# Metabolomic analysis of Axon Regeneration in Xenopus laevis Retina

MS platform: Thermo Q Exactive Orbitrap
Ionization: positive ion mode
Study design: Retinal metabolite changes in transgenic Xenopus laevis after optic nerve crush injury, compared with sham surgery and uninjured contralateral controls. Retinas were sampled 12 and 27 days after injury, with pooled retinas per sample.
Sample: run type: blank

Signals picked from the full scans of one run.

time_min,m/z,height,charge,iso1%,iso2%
9.34,83.061,3.8e4,-,-,-
9.34,79.990,2.2e4,-,-,-
9.36,102.128,8.2e4,1,6,-
9.36,117.139,3.7e4,1,7,-
9.36,103.123,3.7e4,-,-,-
9.36,97.076,2.4e4,-,-,-
9.38,74.097,7.9e5,1,6,-
9.38,102.128,5.7e4,1,9,-
9.38,167.013,5.6e4,-,-,-
9.40,273.167,5.3e5,1,13,1
9.40,144.982,2.8e5,1,4,47
9.40,113.108,1.6e5,-,-,-
9.40,204.226,1.5e5,1,5,-
9.40,222.170,1.4e5,1,11,-
9.40,208.039,1.2e5,1,7,-
9.40,215.125,1.1e5,1,10,-
9.40,279.093,1.1e5,-,-,-
9.40,305.148,9.0e4,1,11,42
9.40,250.201,8.8e4,1,14,-
9.40,265.144,8.7e4,1,13,45
9.40,284.331,6.8e4,1,20,-
9.40,319.163,6.3e4,1,14,37
9.40,255.156,5.9e4,-,-,-
9.40,227.034,5.9e4,-,-,-
9.40,251.185,5.3e4,1,11,-
9.40,181.028,5.1e4,-,-,-
9.40,263.089,5.1e4,1,22,-
9.40,217.104,4.3e4,-,-,-
9.40,222.055,4.2e4,-,-,-
9.40,127.123,4.1e4,-,-,-
9.40,296.243,4.1e4,-,-,-
9.40,314.201,4.0e4,-,-,-
9.40,268.211,3.9e4,-,-,-
9.40,241.049,3.7e4,-,-,-
9.40,336.274,3.5e4,1,22,-
9.40,271.151,3.4e4,1,15,-
9.40,296.970,3.4e4,-,-,-
9.40,227.125,3.4e4,-,-,-
9.40,310.986,3.3e4,-,-,-
9.40,341.266,3.1e4,1,20,-
9.40,315.177,3.1e4,1,15,-
9.40,257.136,2.9e4,-,-,-
9.40,129.139,2.9e4,-,-,-
9.40,278.232,2.8e4,-,-,-
9.40,229.141,2.8e4,-,-,-
9.40,261.131,2.8e4,-,-,-
9.40,305.157,2.2e4,-,-,-
9.40,224.185,2.2e4,-,-,-
9.40,355.281,2.2e4,-,-,-
9.40,300.113,2.1e4,-,-,-
9.40,327.250,2.1e4,1,23,-
9.42,105.043,5.6e4,-,-,-
9.49,79.990,4.0e4,-,-,-
9.49,106.046,2.2e4,-,-,-
9.50,273.167,9.0e5,1,13,1
9.50,313.198,4.0e5,1,16,1
9.50,331.209,2.5e5,1,16,-
9.50,144.982,2.2e5,1,4,48
9.50,208.039,2.2e5,1,7,-
9.50,222.170,1.5e5,1,10,-
9.50,167.013,1.3e5,1,5,-
9.50,279.093,1.3e5,1,19,2
9.50,308.243,1.3e5,1,15,-
9.50,215.125,1.2e5,1,10,-
9.50,227.034,1.0e5,1,6,-
9.50,250.201,1.0e5,1,13,-
9.50,263.089,9.5e4,1,16,4
9.50,305.148,9.4e4,-,-,-
9.50,284.331,8.4e4,1,19,-
9.50,102.128,8.3e4,-,-,-
9.50,255.156,8.1e4,1,12,-
9.50,315.177,8.0e4,1,14,-
9.50,296.970,7.5e4,-,-,-
9.50,196.206,7.1e4,1,12,-
9.50,251.185,6.9e4,1,14,-
9.50,83.061,6.6e4,-,-,-
9.50,222.055,6.4e4,1,9,-
9.50,181.028,6.3e4,1,6,-
9.50,217.104,6.3e4,1,9,-
9.50,268.211,6.1e4,1,16,-
9.50,296.243,5.9e4,1,14,-
9.50,127.123,5.8e4,1,9,-
9.50,241.049,5.5e4,-,-,-
9.50,319.163,5.3e4,1,14,43
9.50,271.151,5.2e4,1,11,11
9.50,310.986,5.2e4,1,9,-
9.50,336.274,5.1e4,1,23,-
9.50,353.145,5.0e4,1,21,-
9.50,111.092,4.9e4,1,5,-
9.50,182.190,4.9e4,1,12,-
9.50,305.157,4.7e4,1,9,-
9.50,261.131,4.7e4,1,10,-
9.50,352.182,4.7e4,1,25,-
9.50,117.139,4.7e4,1,8,-
9.50,227.125,4.4e4,1,12,-
9.50,371.240,4.2e4,1,19,-
9.50,341.266,4.1e4,1,21,-
9.50,125.107,4.1e4,1,6,-
9.50,229.141,3.8e4,-,-,-
9.50,307.143,3.7e4,1,11,-
9.50,326.253,3.6e4,1,14,-
9.50,277.114,3.6e4,1,16,-
9.50,327.250,3.5e4,-,-,-
9.50,257.136,3.5e4,1,16,-
9.50,103.123,3.5e4,1,7,-
9.50,155.154,3.4e4,1,11,-
9.50,278.232,3.0e4,-,-,-
9.50,355.281,3.0e4,1,19,-
9.50,349.183,2.9e4,1,13,-
9.50,289.141,2.7e4,-,-,-
9.50,267.143,2.6e4,-,-,-
9.50,232.049,2.6e4,-,-,-
9.50,90.092,2.5e4,-,-,-
9.50,300.113,2.4e4,-,-,-
9.50,224.185,2.4e4,-,-,-
9.50,213.109,2.3e4,-,-,-
9.50,259.151,2.2e4,-,-,-
9.50,301.162,2.2e4,-,-,-
9.50,213.018,2.1e4,-,-,-
9.50,291.216,2.1e4,1,13,-
9.52,104.107,4.4e4,-,-,-
9.58,144.982,2.0e5,1,4,49
9.58,265.144,7.1e4,1,12,41
9.60,273.167,4.3e5,1,11,-
9.60,113.108,1.2e5,1,7,-
9.60,222.170,8.9e4,1,11,-
9.60,308.243,7.6e4,1,18,-
9.60,102.128,6.8e4,-,-,-
9.60,250.201,6.2e4,1,14,-
9.60,215.125,5.5e4,-,-,-
9.60,284.331,4.4e4,1,21,-
9.60,75.100,4.1e4,-,-,-
9.60,296.243,3.7e4,-,-,-
9.60,268.211,3.6e4,-,-,-
9.60,251.185,3.6e4,1,19,-
9.60,336.274,3.4e4,-,-,-
9.60,255.156,3.3e4,1,12,-
9.60,117.139,3.1e4,-,-,-
9.60,352.182,3.0e4,1,29,-
9.60,111.092,3.0e4,-,-,-
9.60,103.123,3.0e4,-,-,-
9.60,182.190,2.7e4,-,-,-
9.60,127.123,2.3e4,-,-,-
9.60,217.104,2.3e4,1,16,-
9.60,181.028,2.1e4,-,-,-
9.60,341.266,2.1e4,-,-,-
9.64,83.061,4.1e4,-,-,-
9.64,227.034,4.1e4,-,-,-
9.64,104.107,2.9e4,-,-,-
9.64,296.970,2.7e4,-,-,-
9.64,79.990,2.4e4,-,-,-
9.65,310.986,2.3e4,-,-,-
9.66,208.039,7.2e4,-,-,-
9.73,273.167,4.9e5,1,13,-
9.73,74.097,2.6e5,1,5,-
9.73,313.198,2.4e5,1,16,-
9.73,331.209,1.4e5,1,13,-
9.73,222.170,1.2e5,1,8,-
9.73,279.093,1.0e5,1,20,-
9.73,308.243,8.5e4,1,15,-
9.73,215.125,7.6e4,1,11,-
9.73,250.201,7.5e4,1,12,-
9.73,105.043,7.0e4,-,-,-
9.73,284.331,6.0e4,1,19,-
9.73,251.185,5.2e4,1,14,-
9.73,130.159,4.5e4,1,7,-
9.73,196.206,4.3e4,1,15,-
9.73,268.211,3.8e4,1,11,-
9.73,182.190,3.7e4,1,14,-
9.73,352.182,3.6e4,-,-,-
9.73,271.151,3.5e4,1,12,-
9.73,217.104,3.5e4,1,10,-
9.73,296.243,3.5e4,1,16,-
9.73,111.092,3.3e4,-,-,-
9.73,336.274,2.9e4,1,21,-
9.73,315.177,2.9e4,-,-,-
9.73,341.266,2.7e4,1,20,-
9.73,278.232,2.3e4,-,-,-
9.74,208.039,1.8e5,1,7,-
9.74,113.108,1.6e5,1,7,-
9.74,305.148,1.2e5,1,13,42
9.74,167.013,1.0e5,-,-,-
9.74,227.034,6.6e4,-,-,-
9.74,296.970,6.0e4,-,-,-
9.74,222.055,5.9e4,1,9,-
9.74,263.089,5.7e4,1,21,5
9.74,319.163,5.6e4,1,19,44
9.74,146.980,5.5e4,-,-,-
9.74,255.156,5.4e4,-,-,-
9.74,127.123,5.3e4,-,-,-
9.74,181.028,5.1e4,-,-,-
9.74,310.986,4.1e4,1,13,-
9.74,353.145,3.9e4,1,27,-
9.74,129.139,3.5e4,-,-,-
9.74,241.049,3.3e4,1,17,-
9.74,125.107,3.1e4,1,8,-
9.74,227.125,2.9e4,-,-,-
9.74,277.114,2.8e4,1,18,-
9.74,261.131,2.8e4,-,-,-
9.74,229.141,2.5e4,-,-,-
9.74,300.113,2.5e4,-,-,-
9.74,305.157,2.4e4,-,-,-
9.74,257.136,2.4e4,-,-,-
9.74,204.220,2.3e4,-,-,-
9.74,326.253,2.3e4,-,-,-
9.74,232.049,2.3e4,-,-,-
9.79,144.982,2.4e5,-,-,-
9.79,204.226,2.1e5,1,4,-
9.79,208.039,1.8e5,1,9,-
9.79,113.108,1.5e5,1,8,-
9.79,222.170,1.4e5,1,11,-
9.79,279.093,1.3e5,1,20,-
9.79,305.148,1.3e5,-,-,-
9.79,146.980,1.3e5,-,-,-
9.79,265.144,9.1e4,1,10,38
9.79,215.125,8.8e4,1,8,-
9.79,250.201,7.4e4,1,12,-
9.79,319.163,7.1e4,-,-,-
9.79,255.156,6.8e4,1,13,-
9.79,296.970,6.6e4,-,-,-
9.79,222.055,6.3e4,-,-,-
9.79,251.185,6.1e4,-,-,-
9.79,181.028,5.7e4,-,-,-
9.79,307.143,5.6e4,-,-,-
9.79,127.123,5.6e4,-,-,-
9.79,310.986,5.0e4,-,-,-
9.79,268.211,4.6e4,-,-,-
9.79,296.243,4.2e4,-,-,-
9.79,241.049,4.1e4,-,-,-
9.79,217.104,4.0e4,-,-,-
9.79,129.139,3.8e4,-,-,-
9.79,227.125,3.4e4,-,-,-
9.79,125.107,3.4e4,-,-,-
9.79,341.266,3.1e4,-,-,-
9.79,204.220,3.0e4,1,11,-
9.79,321.159,2.7e4,-,-,-
9.79,229.141,2.7e4,-,-,-
9.79,300.113,2.6e4,-,-,-
9.79,324.151,2.6e4,1,18,-
9.79,278.232,2.4e4,1,17,-
9.79,257.136,2.3e4,-,-,-
9.79,185.023,2.2e4,-,-,-
9.79,224.185,2.1e4,-,-,-
9.79,327.250,2.1e4,-,-,-
9.86,222.170,8.4e4,-,-,-
9.87,144.982,1.7e5,-,-,-
9.87,146.980,8.3e4,-,-,-
9.90,113.108,2.1e5,1,7,-
9.90,222.170,2.0e5,1,11,-
9.90,305.148,1.6e5,-,-,-
9.90,208.039,1.4e5,1,7,-
9.90,308.243,1.4e5,1,16,-
9.90,215.125,1.3e5,-,-,-
9.90,250.201,1.2e5,1,13,-
9.90,167.013,9.9e4,1,5,-
9.90,251.185,8.9e4,1,12,-
9.90,319.163,8.5e4,1,10,37
9.90,284.331,8.2e4,1,18,-
9.90,130.159,7.1e4,-,-,-
9.90,296.243,6.5e4,-,-,-
9.90,307.143,6.4e4,-,-,-
9.90,268.211,6.3e4,1,13,-
9.90,196.206,6.1e4,-,-,-
9.90,127.123,6.0e4,-,-,-
9.90,227.034,5.8e4,-,-,-
9.90,336.274,5.5e4,1,20,-
9.90,182.190,5.4e4,1,14,-
9.90,111.092,5.4e4,-,-,-
9.90,222.055,5.0e4,-,-,-
9.90,181.028,4.9e4,1,7,-
9.90,129.139,4.6e4,-,-,-
9.90,125.107,4.2e4,-,-,-
9.90,296.970,4.2e4,-,-,-
9.90,278.232,3.7e4,-,-,-
9.90,300.113,3.6e4,-,-,-
9.90,326.253,3.5e4,1,12,-
9.90,280.096,3.3e4,-,-,-
9.90,241.049,3.3e4,-,-,-
9.90,204.220,3.2e4,-,-,-
9.90,224.185,3.0e4,1,10,-
9.90,310.986,2.9e4,-,-,-
9.90,210.170,2.9e4,-,-,-
9.90,117.139,2.8e4,-,-,-
9.90,291.216,2.7e4,-,-,-
9.90,302.111,2.5e4,-,-,-
9.90,232.049,2.3e4,-,-,-
9.90,289.141,2.3e4,-,-,-
9.90,233.174,2.2e4,-,-,-
9.90,252.217,2.1e4,-,-,-
9.94,74.097,5.7e5,1,7,-
9.94,105.043,1.1e5,1,15,-
9.97,102.128,6.6e4,1,7,-
9.97,104.107,6.1e4,-,-,-
9.97,83.061,4.5e4,-,-,-
9.97,103.123,2.7e4,-,-,-
9.97,90.092,2.3e4,-,-,-
9.97,79.990,2.3e4,-,-,-
9.97,97.076,2.1e4,-,-,-
10.00,146.980,9.2e4,1,6,-
10.00,265.144,8.4e4,1,11,38
10.01,279.093,1.7e5,-,-,-
10.01,113.108,1.6e5,1,8,-
10.01,352.182,6.5e4,1,24,-
10.01,130.159,5.3e4,-,-,-
10.01,296.243,4.6e4,-,-,-
10.01,129.139,4.1e4,1,9,-
10.01,324.151,2.9e4,1,22,-
10.02,273.167,9.0e5,1,12,-
10.02,313.198,4.2e5,1,16,1
10.02,331.209,2.3e5,1,16,-
10.02,204.226,2.2e5,-,-,-
10.02,353.145,6.4e4,1,30,-
10.02,217.104,6.2e4,-,-,-
10.02,315.177,6.2e4,1,17,-
10.02,341.266,5.7e4,1,18,-
10.02,284.331,5.5e4,1,21,-
10.02,327.250,4.3e4,-,-,-
10.02,355.281,4.3e4,-,-,-
10.02,261.131,4.2e4,1,13,-
10.02,305.157,4.0e4,-,-,-
10.02,257.136,3.7e4,-,-,-
10.02,371.240,3.7e4,1,22,-
10.02,300.113,3.2e4,-,-,-
10.02,349.183,2.8e4,1,20,-
10.02,117.139,2.6e4,-,-,-
10.02,155.154,2.3e4,-,-,-
10.04,208.039,1.6e5,1,7,-
10.04,305.148,1.6e5,1,12,38
10.04,215.125,1.4e5,1,9,-
10.04,167.013,1.2e5,-,-,-
10.04,255.156,1.2e5,1,14,-
10.04,263.089,1.0e5,1,20,-
10.04,319.163,7.9e4,1,15,36
10.04,227.034,7.3e4,1,6,-
10.04,127.123,7.0e4,1,6,-
10.04,227.125,6.2e4,-,-,-
10.04,271.151,5.7e4,-,-,-
10.04,296.970,5.0e4,-,-,-
10.04,229.141,4.8e4,-,-,-
10.04,181.028,4.8e4,-,-,-
10.04,222.055,4.4e4,1,13,-
10.04,277.114,3.9e4,1,22,-
10.04,310.986,3.2e4,-,-,-
10.04,241.049,2.8e4,-,-,-
10.04,213.109,2.8e4,-,-,-
10.04,259.151,2.6e4,-,-,-
10.04,302.111,2.6e4,-,-,-
10.04,226.951,2.5e4,-,-,-
10.04,315.214,2.1e4,-,-,-
10.04,173.078,2.1e4,-,-,-
10.11,210.170,2.4e4,1,10,-
10.11,233.174,2.3e4,1,14,-
10.11,350.326,2.1e4,-,-,-
10.13,273.167,6.5e5,1,13,-
10.13,313.198,3.1e5,-,-,-
10.13,208.039,2.0e5,-,-,-
10.13,144.982,1.7e5,1,4,49
10.13,222.170,1.7e5,-,-,-
10.13,305.148,1.4e5,1,12,39
10.13,308.243,1.3e5,1,17,-
10.13,167.013,1.2e5,1,5,-
10.13,215.125,9.7e4,1,13,-
10.13,227.034,7.9e4,-,-,-
10.13,255.156,7.9e4,-,-,-
10.13,352.182,6.9e4,-,-,-
10.13,319.163,6.3e4,1,13,36
10.13,296.970,6.1e4,-,-,-
10.13,127.123,5.5e4,-,-,-
10.13,181.028,4.9e4,1,7,-
10.13,217.104,4.6e4,-,-,-
10.13,222.055,4.6e4,1,9,-
10.13,227.125,4.1e4,-,-,-
10.13,315.177,3.8e4,1,16,-
10.13,280.096,3.7e4,-,-,-
10.13,129.139,3.7e4,-,-,-
10.13,310.986,3.5e4,-,-,-
10.13,229.141,3.3e4,1,9,-
10.13,241.049,3.1e4,-,-,-
10.13,257.136,3.1e4,1,13,-
10.13,355.281,3.0e4,1,23,-
10.13,300.113,2.8e4,-,-,-
10.13,232.049,2.4e4,-,-,-
10.13,185.023,2.4e4,-,-,-
10.13,213.109,2.1e4,-,-,-
10.14,113.108,1.9e5,-,-,-
10.14,105.043,1.6e5,1,5,-
10.14,102.128,7.9e4,1,7,-
10.14,296.243,6.0e4,-,-,-
10.14,336.274,5.2e4,1,18,-
10.14,341.266,4.8e4,1,15,-
10.14,111.092,4.5e4,-,-,-
10.14,83.061,3.8e4,-,-,-
10.14,278.232,3.6e4,-,-,-
10.14,324.151,3.5e4,-,-,-
10.14,117.139,3.3e4,-,-,-
10.14,90.092,3.1e4,-,-,-
10.14,103.123,2.6e4,-,-,-
10.14,97.076,2.3e4,-,-,-
10.17,279.093,1.9e5,-,-,-
10.17,130.159,6.5e4,1,10,-
